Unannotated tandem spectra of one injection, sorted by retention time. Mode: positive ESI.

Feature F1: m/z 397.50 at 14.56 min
|m/z (Th)|norm. int.|
|---:|---:|
|165.0700|9|
|129.0700|8|
|128.0621|11|
|119.0857|9|
|115.0543|13|
|109.1013|8|
|107.0868|8|
|105.0712|18|
|95.0899|13|
|93.0742|13|
|91.0594|36|
|81.0773|19|
|79.0591|22|
|77.0410|11|
|69.0700|9|
|67.0544|19|
|59.0606|100|
|55.0546|17|

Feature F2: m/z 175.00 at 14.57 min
|m/z (Th)|norm. int.|
|---:|---:|
|159.0997|12|
|158.0964|100|
|128.0621|3|
|117.0699|4|
|115.0543|16|
|91.0594|6|
|89.0447|10|
|65.0387|10|
|63.0231|7|

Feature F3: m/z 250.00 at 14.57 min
|m/z (Th)|norm. int.|
|---:|---:|
|212.0654|100|
|178.0778|23|
|165.0699|52|
|152.0621|53|
|139.0543|19|
|128.0620|38|
|115.0542|59|
|109.1012|19|
|105.0711|20|
|95.0898|29|
|95.0535|20|
|91.0594|59|
|81.0772|27|
|79.0590|29|
|77.0409|24|
|67.0544|22|
|65.0387|26|
|55.0545|22|

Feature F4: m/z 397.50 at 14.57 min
|m/z (Th)|norm. int.|
|---:|---:|
|165.0699|9|
|129.0699|8|
|128.0620|11|
|119.0856|9|
|115.0543|13|
|107.0868|8|
|105.0711|18|
|95.0899|13|
|95.0535|9|
|93.0741|13|
|91.0594|36|
|81.0773|19|
|79.0590|23|
|77.0409|11|
|69.0700|9|
|67.0543|19|
|59.0606|100|
|55.0545|16|

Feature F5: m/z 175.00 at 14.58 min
|m/z (Th)|norm. int.|
|---:|---:|
|159.0997|12|
|158.0964|100|
|117.0698|4|
|115.0542|15|
|91.0594|6|
|89.0446|10|
|65.0387|10|
|63.0231|7|

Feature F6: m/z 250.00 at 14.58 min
|m/z (Th)|norm. int.|
|---:|---:|
|212.0654|100|
|178.0778|27|
|165.0700|56|
|152.0621|60|
|128.0621|46|
|115.0543|73|
|109.1012|29|
|105.0711|25|
|95.0898|40|
|95.0535|27|
|91.0594|73|
|81.0773|40|
|79.0590|39|
|77.0409|31|
|67.0544|32|
|65.0387|35|
|55.0545|33|
|53.0389|27|

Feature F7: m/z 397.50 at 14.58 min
|m/z (Th)|norm. int.|
|---:|---:|
|165.0700|10|
|129.0700|8|
|128.0621|12|
|119.0857|9|
|115.0543|15|
|107.0868|9|
|105.0712|19|
|95.0899|13|
|95.0535|8|
|93.0742|13|
|91.0594|37|
|81.0773|19|
|79.0591|23|
|77.0409|13|
|69.0700|10|
|67.0544|19|
|59.0606|100|
|55.0546|16|

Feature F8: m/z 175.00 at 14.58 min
|m/z (Th)|norm. int.|
|---:|---:|
|159.0997|12|
|158.0964|100|
|128.0620|3|
|117.0699|4|
|115.0542|16|
|91.0594|7|
|89.0446|11|
|65.0387|11|
|63.0231|8|

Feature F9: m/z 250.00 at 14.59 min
|m/z (Th)|norm. int.|
|---:|---:|
|212.0654|99|
|178.0778|31|
|165.0700|66|
|152.0621|73|
|128.0621|58|
|115.0542|94|
|109.1012|35|
|105.0711|33|
|95.0898|53|
|95.0535|34|
|91.0594|100|
|81.0772|51|
|79.0590|53|
|77.0409|39|
|67.0544|42|
|65.0387|45|
|55.0545|42|
|53.0389|35|

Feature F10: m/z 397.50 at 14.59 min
|m/z (Th)|norm. int.|
|---:|---:|
|165.0700|9|
|129.0700|8|
|128.0621|11|
|119.0856|8|
|115.0543|14|
|107.0868|8|
|105.0711|18|
|95.0899|14|
|95.0535|9|
|93.0742|13|
|91.0594|36|
|81.0773|20|
|79.0590|23|
|77.0409|12|
|69.0700|9|
|67.0544|20|
|59.0606|100|
|55.0545|17|

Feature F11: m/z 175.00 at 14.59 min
|m/z (Th)|norm. int.|
|---:|---:|
|159.0997|12|
|158.0964|100|
|128.0620|4|
|117.0699|4|
|115.0542|17|
|105.0711|3|
|91.0594|8|
|89.0446|11|
|65.0387|11|
|63.0231|8|
|51.0233|3|

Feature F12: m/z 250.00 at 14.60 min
|m/z (Th)|norm. int.|
|---:|---:|
|212.0654|84|
|165.0700|59|
|152.0621|66|
|128.0621|61|
|121.1012|34|
|115.0543|92|
|109.1012|36|
|105.0711|35|
|95.0899|52|
|95.0535|33|
|91.0594|100|
|81.0773|51|
|79.0590|55|
|77.0409|41|
|67.0544|47|
|65.0387|46|
|55.0546|43|
|53.0389|36|

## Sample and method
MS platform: Q Exactive HF-X
Preparation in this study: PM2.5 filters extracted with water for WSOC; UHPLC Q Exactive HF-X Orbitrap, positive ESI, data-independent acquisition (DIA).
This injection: material: urban dust reference material; run type: standard; extract: water (water-soluble organic compounds)
Project: MCOH LC-Orbitrap HRMS ESI+ WSOC Dataset
